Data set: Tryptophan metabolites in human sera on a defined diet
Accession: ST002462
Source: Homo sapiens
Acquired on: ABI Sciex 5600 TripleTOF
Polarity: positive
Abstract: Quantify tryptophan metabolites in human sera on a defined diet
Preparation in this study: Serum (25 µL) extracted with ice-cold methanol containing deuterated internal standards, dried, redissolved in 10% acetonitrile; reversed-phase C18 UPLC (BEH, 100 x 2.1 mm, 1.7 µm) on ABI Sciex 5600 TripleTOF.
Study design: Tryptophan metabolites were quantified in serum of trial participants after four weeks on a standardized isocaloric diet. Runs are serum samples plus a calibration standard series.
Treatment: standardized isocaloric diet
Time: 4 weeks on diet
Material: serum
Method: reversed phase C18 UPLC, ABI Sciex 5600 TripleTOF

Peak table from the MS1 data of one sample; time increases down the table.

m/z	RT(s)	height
125.119	12	1.4e2
297.291	14	3.2e2
371.358	14	2.9e2
253.983	14	2.4e2
245.922	14	2.4e2
466.506	14	1.8e2
114.101	14	1.7e2
213.945	14	1.7e2
160.978	14	1.5e2
115.950	14	1.5e2
464.492	14	1.4e2
369.395	14	1.3e2
206.047	14	1.2e2
102.021	14	9.1e1
198.132	14	8.7e1
148.110	14	7.9e1
280.128	14	7.5e1
187.976	14	7.5e1
135.090	14	7.2e1
101.068	14	6.6e1
115.049	14	4.4e1
225.282	16	6.6e2
202.129	16	6.4e1
128.119	16	4.6e1
137.109	16	4.4e1
156.119	19	1.3e2
239.189	19	1.0e2
93.077	19	8.0e1
230.915	19	7.6e1
130.019	19	6.6e1
297.114	19	6.5e1
95.981	19	5.7e1
68.998	21	4.4e1
69.999	25	8.1e1
107.094	25	5.9e1
75.951	25	3.1e1
173.097	28	3.7e2
140.106	28	3.4e2
371.146	28	2.6e2
185.112	28	2.3e2
234.006	28	2.0e2
111.054	28	1.9e2
139.976	28	1.5e2
152.087	28	1.5e2
100.941	28	1.5e2
100.120	28	1.1e2
131.129	28	1.0e2
223.085	28	1.0e2
117.969	28	9.7e1
119.098	28	6.1e1
147.057	28	5.4e1
85.948	28	4.7e1
131.942	28	4.1e1
127.050	30	5.3e2
392.336	30	5.8e1
149.039	32	7.1e2
258.916	32	6.2e2
115.974	32	5.3e2
354.363	32	4.8e2
113.117	32	4.8e2
101.974	32	4.5e2
128.982	32	4.4e2
383.340	32	4.2e2
220.204	32	4.1e2
113.142	32	2.7e2
142.102	32	2.5e2
96.052	32	2.1e2
155.194	32	1.9e2
88.082	32	1.6e2
141.177	32	1.5e2
193.143	32	1.2e2
163.126	32	1.1e2
369.398	32	8.2e1
56.968	37	4.9e2
67.026	37	3.3e2
125.997	37	2.9e2
159.129	37	5.2e1
82.020	39	6.9e2
182.981	39	4.7e2
171.165	39	1.7e2
184.980	39	9.4e1
116.081	42	7.3e2
84.087	42	6.5e2
275.922	42	3.2e2
152.083	42	1.1e2
146.179	42	7.3e1
165.081	42	6.2e1
83.066	42	4.5e1
109.085	42	4.3e1
476.965	44	7.5e2
177.079	44	7.1e2
335.165	44	6.3e2
424.949	44	5.9e2
492.945	44	5.6e2
169.112	44	4.8e2
178.077	44	4.3e2
179.109	44	2.9e2
214.080	44	2.8e2
304.932	44	2.0e2
268.059	44	1.7e2
